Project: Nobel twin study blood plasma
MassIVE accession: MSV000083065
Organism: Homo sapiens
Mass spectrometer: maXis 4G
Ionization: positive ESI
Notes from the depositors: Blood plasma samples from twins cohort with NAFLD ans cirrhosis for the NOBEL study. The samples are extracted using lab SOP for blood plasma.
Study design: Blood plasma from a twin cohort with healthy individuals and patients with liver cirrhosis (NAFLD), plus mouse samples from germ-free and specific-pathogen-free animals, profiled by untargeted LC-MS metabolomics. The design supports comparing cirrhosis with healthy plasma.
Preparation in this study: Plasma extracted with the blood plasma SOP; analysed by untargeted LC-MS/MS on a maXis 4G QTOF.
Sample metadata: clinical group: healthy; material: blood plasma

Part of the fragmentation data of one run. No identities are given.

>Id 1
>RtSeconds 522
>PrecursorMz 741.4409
n	peak_mz	RA %
1	113.0248	2
2	193.9887	2
3	243.1142	4
4	277.2179	3
5	285.0973	2
6	287.0055	2
7	315.1367	2
8	331.1554	3
9	403.2002	5
10	419.1779	2
11	463.1024	2
12	483.7410	2
13	491.2505	4
14	656.7109	2
15	695.4418	3
16	706.4811	2
17	737.4794	3
18	741.4392	100
//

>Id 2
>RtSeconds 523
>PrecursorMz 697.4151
n	peak_mz	RA %
1	79.9931	3
2	125.0023	4
3	184.0733	4
4	207.0990	3
5	243.0866	3
6	287.8797	3
7	352.9752	4
8	375.1664	3
9	397.9654	3
10	447.2492	3
11	535.7553	3
12	545.6132	3
13	598.2804	3
14	625.3109	4
15	639.3234	4
16	693.4811	4
17	694.4521	3
18	697.4146	100
//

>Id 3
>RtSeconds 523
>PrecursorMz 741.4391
n	peak_mz	RA %
1	84.0798	3
2	119.9537	3
3	122.0698	3
4	129.1032	4
5	141.0522	6
6	184.0749	14
7	193.0860	3
8	243.1206	5
9	287.1421	4
10	288.9649	4
11	293.9685	3
12	298.8933	3
13	308.1776	4
14	348.1828	3
15	403.0641	3
16	491.2476	3
17	738.6505	3
18	741.4371	100
//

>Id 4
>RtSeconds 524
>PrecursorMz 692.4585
n	peak_mz	RA %
1	89.0599	14
2	90.0640	13
3	113.1313	14
4	121.0616	14
5	133.0876	25
6	163.1147	13
7	165.0864	13
8	173.0381	12
9	177.1086	18
10	233.1851	18
11	288.1541	13
12	315.1760	20
13	319.2245	15
14	497.7378	14
15	546.3660	14
16	651.3228	13
17	681.6702	12
18	692.4658	100
//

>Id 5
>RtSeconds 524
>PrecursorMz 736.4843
n	peak_mz	RA %
1	86.0945	24
2	121.0673	22
3	131.0728	26
4	157.0171	22
5	166.0954	24
6	184.0725	44
7	233.1920	53
8	243.0827	26
9	301.8802	23
10	315.1317	29
11	325.1953	24
12	325.2336	43
13	403.1785	24
14	626.7376	22
15	638.5892	31
16	696.4457	30
17	710.7221	22
18	736.4870	100
//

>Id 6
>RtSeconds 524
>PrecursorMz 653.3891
n	peak_mz	RA %
1	81.0677	5
2	85.0936	4
3	104.1075	5
4	121.0649	4
5	151.1109	5
6	189.0094	6
7	290.8737	4
8	296.7765	4
9	352.7411	5
10	397.4857	4
11	420.9542	6
12	488.7000	5
13	512.5345	8
14	524.7250	4
15	584.6545	6
16	586.6140	6
17	604.4183	6
18	653.3864	100
//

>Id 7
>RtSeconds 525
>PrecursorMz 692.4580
n	peak_mz	RA %
1	133.0811	7
2	135.1199	8
3	175.0964	9
4	205.1010	11
5	233.1829	17
6	239.9245	8
7	271.1520	8
8	277.2195	7
9	278.2215	8
10	442.7670	10
11	448.2202	7
12	564.3078	7
13	609.5131	9
14	610.6105	7
15	615.3217	8
16	620.1830	10
17	632.1135	10
18	692.4583	100
//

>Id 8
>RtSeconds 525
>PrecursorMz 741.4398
n	peak_mz	RA %
1	87.0495	8
2	120.0797	9
3	136.0757	7
4	139.0362	9
5	163.0123	7
6	248.8841	7
7	278.0943	7
8	278.1554	8
9	393.3228	9
10	439.2508	7
11	442.6723	7
12	501.7141	7
13	539.8180	7
14	627.4424	8
15	641.0139	7
16	648.7234	11
17	739.0344	20
18	741.4385	100
//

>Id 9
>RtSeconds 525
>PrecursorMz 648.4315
n	peak_mz	RA %
1	89.0626	19
2	99.0423	11
3	133.0839	25
4	136.0602	10
5	147.0797	13
6	161.0763	12
7	165.0920	16
8	169.0817	19
9	184.0738	12
10	185.0737	12
11	188.1094	12
12	216.8899	10
13	247.0511	10
14	250.1496	10
15	277.2071	10
16	564.4234	12
17	631.4052	12
18	648.4379	100
//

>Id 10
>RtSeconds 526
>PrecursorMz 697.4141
n	peak_mz	RA %
1	124.9892	4
2	184.0764	6
3	184.1021	6
4	184.8701	4
5	199.0581	8
6	232.8034	4
7	257.0427	4
8	308.9981	4
9	329.1061	4
10	387.2618	4
11	389.0384	4
12	404.0340	4
13	517.3894	4
14	524.7768	4
15	542.0982	4
16	546.7045	4
17	617.0593	4
18	697.4119	100
//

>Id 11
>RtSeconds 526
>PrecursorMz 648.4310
n	peak_mz	RA %
1	75.9348	6
2	87.0431	9
3	89.0591	8
4	122.0780	8
5	123.0393	7
6	147.0803	7
7	236.8918	8
8	247.9665	7
9	277.2234	7
10	295.9218	9
11	348.7095	9
12	359.1079	7
13	531.7084	7
14	575.9027	6
15	596.8348	7
16	603.4554	9
17	625.1081	7
18	648.4344	100
//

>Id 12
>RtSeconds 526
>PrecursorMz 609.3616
n	peak_mz	RA %
1	125.0615	3
2	140.0443	3
3	146.9818	3
4	165.0838	4
5	184.0733	3
6	191.9674	3
7	212.8553	4
8	213.8555	3
9	225.0571	3
10	271.1488	3
11	306.9058	3
12	339.2196	3
13	412.6937	3
14	429.0894	3
15	561.3803	3
16	564.3283	3
17	606.4097	3
18	609.3630	100
//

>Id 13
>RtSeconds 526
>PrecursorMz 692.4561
n	peak_mz	RA %
1	99.0435	24
2	124.0519	23
3	125.0006	22
4	157.0306	30
5	158.8883	23
6	159.1162	29
7	192.9146	22
8	223.1275	22
9	269.1485	44
10	403.0877	22
11	429.0086	26
12	463.3981	24
13	492.2753	30
14	569.6249	30
15	602.0059	26
16	628.6928	25
17	675.4276	41
18	692.4544	100
//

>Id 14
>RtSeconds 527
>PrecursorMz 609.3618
n	peak_mz	RA %
1	93.0721	3
2	114.9580	3
3	121.0288	2
4	133.0830	2
5	216.0652	2
6	223.0630	3
7	269.8656	2
8	283.3040	2
9	331.1317	2
10	332.1649	2
11	359.1425	2
12	388.9622	2
13	400.9366	2
14	403.1992	2
15	405.7634	2
16	545.0797	2
17	606.4183	2
18	609.3617	100
//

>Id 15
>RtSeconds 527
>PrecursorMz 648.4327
n	peak_mz	RA %
1	133.0860	9
2	134.0930	9
3	149.1004	9
4	177.1055	10
5	184.0751	13
6	185.0408	10
7	217.9983	10
8	245.9482	10
9	274.8116	9
10	277.2189	19
11	297.1693	9
12	315.1418	12
13	331.1325	9
14	371.1701	10
15	421.8219	10
16	582.7910	10
17	628.5478	9
18	648.4282	100
//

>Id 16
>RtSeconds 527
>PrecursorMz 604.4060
n	peak_mz	RA %
1	133.0891	23
2	177.1149	23
3	184.0747	18
4	186.1055	15
5	188.9916	15
6	193.1077	15
7	219.1294	18
8	227.0862	23
9	233.1909	51
10	259.2119	16
11	278.8537	14
12	335.9164	15
13	341.3072	87
14	342.3194	18
15	497.2463	15
16	559.3928	23
17	580.4643	14
18	604.4149	100
//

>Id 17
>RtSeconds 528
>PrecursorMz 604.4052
n	peak_mz	RA %
1	121.0677	23
2	133.0883	16
3	139.0691	10
4	147.0806	12
5	184.0752	17
6	246.0740	10
7	267.2715	10
8	312.9396	10
9	332.9448	10
10	341.3046	11
11	342.3081	21
12	365.2949	10
13	432.7650	10
14	447.2529	14
15	461.2537	10
16	559.3813	31
17	564.8004	11
18	604.4065	100
//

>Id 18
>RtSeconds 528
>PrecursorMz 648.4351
n	peak_mz	RA %
1	102.0896	18
2	121.0624	21
3	161.0751	24
4	177.1570	18
5	184.0755	61
6	184.9387	18
7	277.2230	22
8	330.7314	18
9	378.7643	19
10	385.1812	20
11	417.8110	26
12	481.3148	18
13	507.8016	18
14	537.9610	25
15	601.6076	19
16	613.4767	23
17	616.1918	18
18	648.4320	100
//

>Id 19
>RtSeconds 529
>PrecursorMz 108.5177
n	peak_mz	RA %
1	77.9979	44
2	78.9994	16
3	85.0063	20
4	87.0051	26
5	87.0932	8
6	87.1144	14
7	88.0031	45
8	96.0087	100
9	97.0100	65
10	98.0119	36
11	98.8512	15
12	99.9476	16
13	106.0132	73
14	107.0114	22
//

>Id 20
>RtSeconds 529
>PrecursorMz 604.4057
n	peak_mz	RA %
1	117.0539	74
2	128.0133	94
3	135.1141	78
4	139.0387	85
5	223.1107	91
6	233.1895	100
7	241.7961	83
8	277.2159	83
9	279.0984	91
10	284.8280	100
11	342.2931	76
12	348.9744	100
13	349.1492	78
14	359.1650	87
15	520.4941	76
16	556.8173	76
17	559.3895	94
18	562.1011	76
//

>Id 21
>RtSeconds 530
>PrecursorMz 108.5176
n	peak_mz	RA %
1	77.9968	13
2	87.0037	100
3	88.0040	14
4	88.9999	17
5	90.9493	15
6	95.0110	13
7	96.0087	33
8	97.0087	41
9	97.9532	11
10	105.0073	11
11	106.0160	18
//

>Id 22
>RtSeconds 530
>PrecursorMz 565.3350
n	peak_mz	RA %
1	99.0489	3
2	124.9984	2
3	139.0367	3
4	156.0290	1
5	199.0679	1
6	229.0210	1
7	294.7827	3
8	334.9543	2
9	372.3844	2
10	373.3181	2
11	471.0070	2
12	480.6623	2
13	481.7080	2
14	507.7770	2
15	519.3503	2
16	535.8243	2
17	563.7892	2
18	565.3345	100
//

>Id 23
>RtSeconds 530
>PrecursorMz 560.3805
n	peak_mz	RA %
1	117.9958	14
2	163.0401	14
3	177.1252	19
4	208.0362	14
5	214.9382	13
6	234.1962	13
7	240.9197	15
8	277.2154	40
9	290.2499	17
10	306.9068	17
11	333.0507	14
12	373.7893	16
13	458.9008	16
14	519.3221	19
15	531.0073	16
16	535.4985	26
17	547.4970	21
18	560.3857	100
//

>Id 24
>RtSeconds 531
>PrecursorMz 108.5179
n	peak_mz	RA %
1	85.0057	16
2	86.0062	34
3	87.0044	100
4	88.0039	31
5	93.0078	14
6	96.0108	27
7	97.0080	31
8	97.9491	12
9	98.8581	13
10	100.0284	11
11	104.0187	17
12	104.0740	14
13	105.0151	16
14	106.0160	34
//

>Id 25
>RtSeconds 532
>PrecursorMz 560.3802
n	peak_mz	RA %
1	117.0682	31
2	131.0705	23
3	148.0831	24
4	177.1151	27
5	189.0004	40
6	199.0559	33
7	275.8694	25
8	318.7757	25
9	322.7962	25
10	337.2101	28
11	341.7959	28
12	359.2025	28
13	404.7631	27
14	515.3570	35
15	516.3647	27
16	522.1635	24
17	530.7463	30
18	560.3809	100
//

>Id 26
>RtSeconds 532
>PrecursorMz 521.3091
n	peak_mz	RA %
1	102.0691	2
2	104.1058	5
3	113.0695	2
4	131.0005	2
5	155.0332	2
6	158.8755	2
7	177.1154	3
8	180.8918	2
9	184.0730	10
10	185.0789	3
11	222.9924	2
12	241.0806	2
13	243.0931	2
14	280.1620	3
15	336.9026	3
16	481.0759	2
17	519.3710	2
18	521.3097	100
//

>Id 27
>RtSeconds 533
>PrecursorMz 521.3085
n	peak_mz	RA %
1	104.1067	6
2	126.0316	2
3	157.0519	2
4	184.0733	4
5	185.0725	2
6	199.9966	2
7	287.1107	2
8	299.0894	2
9	341.2642	2
10	341.3119	2
11	400.7659	2
12	409.1427	2
13	425.7990	2
14	433.9627	3
15	439.7080	2
16	508.0055	2
17	519.2769	2
18	521.3100	100
//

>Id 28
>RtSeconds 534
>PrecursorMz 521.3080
n	peak_mz	RA %
1	184.0748	33
2	271.1474	4
3	290.8874	4
4	293.1362	4
5	307.8069	5
6	342.1932	4
7	344.8271	4
8	368.1278	4
9	374.7157	5
10	379.2531	4
11	404.8553	5
12	405.7982	4
13	424.7215	5
14	432.8174	5
15	456.7965	6
16	481.0013	5
17	506.3623	8
18	521.3101	100
//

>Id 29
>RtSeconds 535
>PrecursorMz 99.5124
n	peak_mz	RA %
1	78.9994	6
2	87.0039	18
3	88.0044	35
4	88.0269	7
5	89.0034	14
6	89.1215	5
7	91.0084	1
8	93.9980	2
9	96.0103	25
10	96.0427	2
11	97.0099	100
12	98.0076	21
//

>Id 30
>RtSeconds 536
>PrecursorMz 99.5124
n	peak_mz	RA %
1	76.9358	3
2	78.0008	3
3	78.9981	4
4	79.9988	4
5	83.9960	2
6	85.0222	4
7	87.0073	9
8	88.0048	46
9	89.0029	21
10	94.0275	3
11	95.9988	4
12	96.0089	4
13	96.0332	3
14	96.9460	2
15	97.0093	100
16	97.9561	2
17	98.0079	27
//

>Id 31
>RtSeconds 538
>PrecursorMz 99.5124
n	peak_mz	RA %
1	78.9986	25
2	79.9964	5
3	83.9988	13
4	87.0050	34
5	87.0375	7
6	88.0045	88
7	89.0016	25
8	92.9506	6
9	96.0081	13
10	96.8862	2
11	97.0099	100
12	98.0073	50
//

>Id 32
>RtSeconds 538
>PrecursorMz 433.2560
n	peak_mz	RA %
1	120.9848	6
2	184.0735	11
3	186.9875	5
4	198.9806	5
5	276.8253	5
6	304.8094	5
7	341.9001	6
8	348.7487	5
9	372.2278	5
10	376.8388	5
11	381.1854	5
12	387.2751	6
13	413.7673	5
14	413.8084	9
15	423.8940	5
16	431.2538	5
17	431.4030	7
18	433.2554	100
//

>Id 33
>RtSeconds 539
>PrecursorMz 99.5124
n	peak_mz	RA %
1	79.0004	8
2	79.9970	7
3	83.9947	5
4	85.0220	7
5	87.0047	19
6	88.0051	28
7	89.0031	6
8	95.9977	4
9	96.0118	8
10	96.9140	3
11	96.9754	3
12	97.0093	100
13	98.0053	14
//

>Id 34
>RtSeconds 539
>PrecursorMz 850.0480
n	peak_mz	RA %
1	159.0978	6
2	184.0733	14
3	208.9659	6
4	227.9240	9
5	236.9576	5
6	243.9357	5
7	248.9154	8
8	255.0244	6
9	305.2516	6
10	339.9098	7
11	523.9501	6
12	543.9487	8
13	675.9815	6
14	808.0056	100
15	808.9994	16
16	830.1618	5
17	839.7427	6
18	850.0546	13
//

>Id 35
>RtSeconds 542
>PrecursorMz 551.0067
n	peak_mz	RA %
1	115.9654	28
2	117.9566	23
3	229.9212	21
4	275.0973	22
5	321.9283	22
6	339.7970	21
7	341.9085	20
8	420.0669	20
9	480.9825	24
10	495.7525	19
11	498.4943	32
12	526.9979	38
13	527.9965	100
14	528.9894	54
15	529.1967	20
16	536.9878	79
17	538.4988	38
18	548.5056	23
//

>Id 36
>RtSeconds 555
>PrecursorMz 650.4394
n	peak_mz	RA %
1	124.9995	15
2	176.9576	10
3	184.0730	100
4	185.0758	8
5	217.1249	7
6	230.8066	6
7	233.1949	7
8	253.9930	7
9	286.0508	6
10	313.1655	6
11	318.7661	6
12	350.8846	6
13	360.9343	7
14	430.9471	7
15	490.7427	7
16	577.3838	7
17	648.4290	9
18	650.4438	53
//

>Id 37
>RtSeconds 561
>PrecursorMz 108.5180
n	peak_mz	RA %
1	81.8698	11
2	87.0042	100
3	88.0030	33
4	89.9062	12
5	93.9539	9
6	95.0038	19
7	95.0355	18
8	96.0105	31
9	97.0106	11
10	98.0154	15
11	100.0064	14
12	105.0144	40
13	105.9974	10
14	106.0162	19
15	107.0161	26
//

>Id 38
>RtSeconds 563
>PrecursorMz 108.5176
n	peak_mz	RA %
1	75.9449	11
2	75.9911	17
3	86.0053	30
4	86.1210	8
5	87.0038	100
6	88.0050	44
7	96.0096	56
8	96.0798	17
9	97.0048	21
10	98.0111	37
11	105.9992	16
12	106.0166	24
13	107.0158	25
//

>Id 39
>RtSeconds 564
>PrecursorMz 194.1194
n	peak_mz	RA %
1	116.9697	9
2	133.9295	10
3	135.0428	36
4	138.0668	12
5	152.0918	10
6	152.9764	11
7	153.9352	11
8	158.0821	15
9	170.9446	10
10	171.9504	10
11	172.9491	7
12	194.1160	100
//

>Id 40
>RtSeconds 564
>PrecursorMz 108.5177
n	peak_mz	RA %
1	77.9997	15
2	79.9403	10
3	87.0041	100
4	88.0038	11
5	88.0249	14
6	88.9908	19
7	95.0124	16
8	96.0093	49
9	97.0099	16
10	98.0133	32
11	105.0165	23
12	105.0955	4
13	106.9606	11
//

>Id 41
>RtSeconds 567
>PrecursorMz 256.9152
n	peak_mz	RA %
1	96.0854	16
2	111.0458	18
3	156.9829	17
4	173.8905	19
5	193.1683	15
6	206.1922	17
7	210.9173	16
8	213.2372	20
9	215.8914	22
10	221.1527	23
11	228.8934	31
12	231.9216	15
13	233.9014	100
14	234.8943	22
15	235.8920	17
16	236.0407	18
17	240.8855	15
18	251.9127	31
//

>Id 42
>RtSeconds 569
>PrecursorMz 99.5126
n	peak_mz	RA %
1	79.0000	7
2	79.9952	4
3	80.9525	1
4	87.0040	14
5	88.0049	51
6	89.0042	8
7	89.9520	1
8	96.0100	13
9	97.0098	100
10	98.0064	23
//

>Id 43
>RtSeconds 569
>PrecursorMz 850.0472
n	peak_mz	RA %
1	157.0963	5
2	183.1200	6
3	184.0728	34
4	223.0800	6
5	228.9114	6
6	245.9152	6
7	246.9179	5
8	258.1933	6
9	297.9260	5
10	365.2791	7
11	431.9477	8
12	563.9638	6
13	675.9966	9
14	735.0488	6
15	807.9981	100
16	808.9089	6
17	809.0140	15
18	850.0494	20
//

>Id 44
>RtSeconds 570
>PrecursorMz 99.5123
n	peak_mz	RA %
1	77.9981	3
2	78.9993	21
3	79.9983	10
4	82.0651	2
5	84.9459	2
6	85.0265	3
7	87.0041	16
8	88.0040	51
9	89.0022	24
10	89.9522	3
11	95.9881	2
12	96.0090	4
13	97.0096	100
14	97.0821	3
15	97.9548	2
16	98.0074	23
//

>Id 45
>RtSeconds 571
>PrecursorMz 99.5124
n	peak_mz	RA %
1	78.9986	22
2	79.9964	9
3	87.0038	36
4	88.0044	78
5	88.9841	3
6	89.0024	15
7	89.9366	3
8	91.0138	5
9	96.0089	13
10	97.0104	100
11	98.0071	48
//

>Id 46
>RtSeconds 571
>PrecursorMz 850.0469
n	peak_mz	RA %
1	125.0310	5
2	184.0699	21
3	215.9602	6
4	227.9249	6
5	247.0060	5
6	254.9745	6
7	264.2476	6
8	319.9358	7
9	359.9474	7
10	594.5693	6
11	675.9926	9
12	765.8158	7
13	808.0009	100
14	809.0093	14
15	810.0121	6
16	811.3566	10
17	819.0647	7
18	850.0574	17
//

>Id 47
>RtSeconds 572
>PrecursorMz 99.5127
n	peak_mz	RA %
1	78.9987	18
2	79.9978	2
3	83.9948	3
4	87.0075	5
5	87.9767	2
6	88.0047	42
7	89.0029	15
8	93.0003	2
9	93.9994	4
10	96.0086	11
11	97.0096	100
12	98.0083	5
//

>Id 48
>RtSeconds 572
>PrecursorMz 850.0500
n	peak_mz	RA %
1	98.0684	5
2	101.1092	5
3	164.9586	5
4	181.0986	6
5	184.0736	12
6	215.9675	9
7	219.0020	5
8	299.9296	6
9	348.9701	5
10	431.9434	7
11	482.1635	5
12	543.9581	5
13	551.3104	5
14	675.9806	7
15	808.0038	100
16	808.9548	12
17	808.9958	15
18	850.0386	15
//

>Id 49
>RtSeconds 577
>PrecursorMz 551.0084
n	peak_mz	RA %
1	115.9614	12
2	117.9595	21
3	184.0717	31
4	203.9320	14
5	340.9136	13
6	439.2059	15
7	471.9869	15
8	480.9733	15
9	481.9931	13
10	526.9930	18
11	527.9999	51
12	528.5054	18
13	528.9933	34
14	529.9937	11
15	536.9985	100
16	537.4958	24
17	537.9921	32
18	548.4998	12
//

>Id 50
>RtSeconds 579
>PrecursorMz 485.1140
n	peak_mz	RA %
1	117.9517	13
2	152.0399	12
3	184.9547	12
4	193.0859	14
5	197.0766	12
6	213.0139	13
7	222.9350	12
8	228.0364	14
9	229.0682	12
10	283.1221	14
11	307.2579	13
12	334.2963	12
13	346.6947	16
14	355.0734	13
15	454.7587	14
16	459.1510	12
17	482.2474	13
18	485.1151	100
//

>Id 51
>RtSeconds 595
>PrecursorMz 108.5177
n	peak_mz	RA %
1	79.0005	22
2	86.0068	23
3	87.0061	100
4	88.0036	20
5	90.9495	17
6	96.0099	26
7	97.0088	41
8	98.0132	45
9	105.0068	43
10	106.0127	22
//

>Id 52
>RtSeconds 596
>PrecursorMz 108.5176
n	peak_mz	RA %
1	78.0003	60
2	82.9983	28
3	85.0072	27
4	86.0076	19
5	87.0053	100
6	88.0042	28
7	89.9059	16
8	89.9415	26
9	94.0141	26
10	96.0116	44
11	97.0101	82
12	98.0120	73
13	106.0127	33
14	106.0315	22
//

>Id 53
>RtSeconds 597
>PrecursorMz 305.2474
n	peak_mz	RA %
1	91.0503	11
2	149.0981	10
3	151.1495	11
4	151.9398	11
5	153.8641	11
6	167.1038	27
7	175.1141	12
8	175.9537	10
9	180.1129	10
10	185.1264	11
11	209.8973	12
12	221.1570	12
13	223.1643	10
14	257.8846	13
15	261.9401	11
16	276.9393	11
17	280.9357	20
18	305.2512	100
//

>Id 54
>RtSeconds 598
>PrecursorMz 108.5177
n	peak_mz	RA %
1	77.9985	18
2	86.0190	30
3	87.0050	57
4	87.0990	28
5	88.0047	53
6	94.0106	19
7	96.0109	55
8	97.0098	58
9	98.0108	100
10	104.0160	19
11	105.0114	15
12	106.0162	40
13	107.0175	63
//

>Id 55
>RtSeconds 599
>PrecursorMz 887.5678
n	peak_mz	RA %
1	93.0652	20
2	95.0848	15
3	118.0767	16
4	157.1041	17
5	184.0741	20
6	203.1789	14
7	220.8463	14
8	341.3081	22
9	342.3068	15
10	423.8011	17
11	435.8037	14
12	523.9768	14
13	591.9675	14
14	627.5308	100
15	629.5375	43
16	819.8687	15
17	822.5195	15
18	885.5591	22
//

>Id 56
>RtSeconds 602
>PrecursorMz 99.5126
n	peak_mz	RA %
1	78.0018	3
2	78.9994	21
3	79.9966	4
4	84.0039	4
5	87.0034	7
6	88.0047	83
7	89.0017	16
8	89.9403	4
9	92.9457	4
10	96.0098	9
11	97.0098	100
12	97.9314	2
13	98.0080	21
//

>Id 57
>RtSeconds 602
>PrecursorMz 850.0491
n	peak_mz	RA %
1	156.1161	7
2	184.0731	46
3	212.9229	7
4	234.9646	8
5	245.9398	11
6	257.7559	6
7	266.9321	8
8	471.9628	8
9	538.5333	7
10	543.9660	16
11	563.9561	7
12	583.9677	11
13	591.4760	8
14	675.9698	11
15	773.2181	7
16	807.9982	100
17	808.9989	36
18	850.0544	8
//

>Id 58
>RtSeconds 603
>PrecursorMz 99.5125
n	peak_mz	RA %
1	78.9979	11
2	81.9326	2
3	83.9961	5
4	85.0236	2
5	87.0044	6
6	87.9715	4
7	88.0046	53
8	88.0253	3
9	89.0025	18
10	91.9866	2
11	96.0118	4
12	97.0096	100
13	97.0704	2
14	98.0072	24
//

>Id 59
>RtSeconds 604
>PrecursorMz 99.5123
n	peak_mz	RA %
1	78.9983	14
2	79.9970	5
3	82.9955	3
4	83.9935	6
5	87.0045	9
6	88.0039	58
7	89.0022	40
8	94.0290	3
9	96.0087	8
10	97.0093	100
11	97.0302	5
12	97.8585	2
13	98.0070	37
//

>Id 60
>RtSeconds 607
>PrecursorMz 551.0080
n	peak_mz	RA %
1	115.9654	11
2	133.9748	11
3	166.0278	12
4	176.9450	11
5	239.1101	14
6	355.0696	11
7	476.8606	13
8	480.9890	29
9	483.9877	16
10	484.7092	11
11	527.9877	27
12	528.4903	13
13	528.9894	29
14	529.4952	13
15	536.9982	100
16	537.9967	27
17	539.0104	15
18	539.4804	11
//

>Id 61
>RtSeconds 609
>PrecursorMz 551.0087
n	peak_mz	RA %
1	80.9507	20
2	115.9618	29
3	133.9759	29
4	140.0724	19
5	183.0329	22
6	229.9122	22
7	263.2389	19
8	266.8112	20
9	299.9021	19
10	319.9326	19
11	451.9492	29
12	527.9894	100
13	528.4978	29
14	528.9819	26
15	529.4860	45
16	536.9938	32
17	537.5038	36
18	537.9913	59
//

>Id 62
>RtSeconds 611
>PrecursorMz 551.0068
n	peak_mz	RA %
1	117.9625	51
2	147.1175	20
3	149.0599	19
4	179.0293	24
5	257.9531	25
6	444.7028	20
7	452.8865	20
8	453.0328	20
9	526.4924	35
10	528.0044	36
11	528.5140	30
12	529.0015	24
13	529.9911	21
14	536.9978	100
15	537.5068	48
16	538.0059	27
17	538.5050	20
18	545.9579	33
//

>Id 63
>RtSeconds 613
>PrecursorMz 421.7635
n	peak_mz	RA %
1	93.0668	32
2	140.9866	28
3	171.0825	28
4	184.0732	100
5	187.0107	39
6	219.0132	30
7	220.9595	31
8	243.0535	35
9	246.0853	31
10	272.9877	28
11	295.1594	28
12	321.1760	32
13	333.8499	28
14	335.1556	30
15	337.1683	64
16	349.1476	40
17	358.7115	32
18	394.1716	30
//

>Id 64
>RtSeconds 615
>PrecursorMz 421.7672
n	peak_mz	RA %
1	116.8562	31
2	125.9951	32
3	135.9122	30
4	138.0939	36
5	140.9900	33
6	142.0029	38
7	155.0036	36
8	163.0125	51
9	184.0736	76
10	195.1247	48
11	235.1194	31
12	251.0210	34
13	251.1142	33
14	287.1486	42
15	337.1717	100
16	372.1863	41
17	379.8112	31
18	419.2358	35
//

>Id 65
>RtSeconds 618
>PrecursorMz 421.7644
n	peak_mz	RA %
1	81.0700	51
2	124.9990	77
3	140.9460	47
4	140.9931	43
5	155.0025	39
6	163.0114	37
7	184.0721	100
8	185.0090	46
9	191.0723	40
10	192.9726	36
11	197.9893	43
12	236.2355	38
13	289.1456	46
14	292.3006	39
15	317.1818	62
16	394.2487	38
17	395.4520	41
18	419.3032	74
//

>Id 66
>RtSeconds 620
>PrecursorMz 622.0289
n	peak_mz	RA %
1	123.9966	3
2	212.9197	4
3	227.9291	4
4	227.9919	4
5	242.0229	3
6	247.9370	5
7	267.9391	5
8	269.9342	3
9	272.9424	3
10	290.9249	3
11	309.9534	4
12	349.9758	3
13	393.9714	6
14	416.9517	5
15	477.9888	3
16	540.0115	12
17	602.3969	3
18	622.0321	100
//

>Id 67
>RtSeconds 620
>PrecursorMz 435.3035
n	peak_mz	RA %
1	124.9997	16
2	184.0757	100
3	190.1320	16
4	196.9873	22
5	237.0670	21
6	255.0115	24
7	280.1496	17
8	291.7968	16
9	306.1277	17
10	333.2740	17
11	369.7292	16
12	405.7760	17
13	414.9452	19
14	425.2946	23
15	426.2627	16
16	426.8032	17
17	433.2562	23
18	435.3076	17
//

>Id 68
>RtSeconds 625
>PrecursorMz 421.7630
n	peak_mz	RA %
1	115.9344	47
2	184.0717	100
3	191.0407	44
4	191.1800	53
5	208.0412	39
6	231.9264	64
7	272.9250	47
8	287.0477	39
9	289.2418	40
10	299.0422	40
11	322.0865	49
12	334.1600	39
13	336.1603	38
14	337.1729	84
15	346.1643	42
16	363.1807	86
17	389.7893	38
18	419.7501	44
//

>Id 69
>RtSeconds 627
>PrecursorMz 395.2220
n	peak_mz	RA %
1	139.9977	30
2	152.9984	27
3	158.9934	26
4	167.0334	23
5	173.9921	21
6	184.0718	83
7	185.0147	21
8	186.0119	34
9	331.1775	40
10	333.1799	22
11	349.1914	100
12	351.1729	39
13	351.8469	22
14	355.2129	29
15	367.1990	96
16	369.1910	30
17	372.1673	32
18	372.2056	59
//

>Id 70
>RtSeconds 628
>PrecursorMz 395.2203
n	peak_mz	RA %
1	115.9628	14
2	144.9989	13
3	156.9813	15
4	170.9941	35
5	173.0117	21
6	174.9888	16
7	177.0051	16
8	184.0733	23
9	185.0112	25
10	209.0830	19
11	313.1612	17
12	331.1817	17
13	349.1895	59
14	367.1986	100
15	369.1905	13
16	370.1976	18
17	372.1985	29
18	374.2026	17
//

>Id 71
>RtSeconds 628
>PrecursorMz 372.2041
n	peak_mz	RA %
1	99.0589	10
2	103.0598	10
3	167.1263	11
4	181.0862	10
5	194.0158	9
6	199.9957	11
7	269.2866	9
8	271.8857	10
9	283.0321	11
10	285.0125	14
11	313.1763	9
12	322.0807	10
13	331.3078	100
14	332.3091	18
15	342.2555	10
16	367.1900	10
17	368.2232	9
18	370.3538	10
//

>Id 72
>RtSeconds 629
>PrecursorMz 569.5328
n	peak_mz	RA %
1	89.9415	7
2	117.0721	9
3	121.0699	8
4	126.9481	9
5	180.0126	7
6	182.0585	9
7	237.1090	8
8	293.1452	8
9	295.2914	8
10	317.2525	8
11	432.8154	9
12	440.8276	11
13	528.6887	8
14	528.9945	11
15	536.9941	8
16	551.4864	9
17	566.3414	11
18	569.5358	100
//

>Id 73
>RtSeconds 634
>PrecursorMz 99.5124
n	peak_mz	RA %
1	76.9317	2
2	78.9987	13
3	79.9968	7
4	83.9964	5
5	84.9458	2
6	88.0051	43
7	89.0015	7
8	91.0083	2
9	93.0032	2
10	96.0078	5
11	97.0103	100
12	98.0065	25
//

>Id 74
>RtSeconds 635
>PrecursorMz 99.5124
n	peak_mz	RA %
1	78.9983	12
2	79.9968	5
3	83.9973	8
4	87.0049	3
5	88.0045	60
6	89.0018	14
7	94.9387	2
8	96.0100	2
9	97.0096	100
10	98.0077	32
//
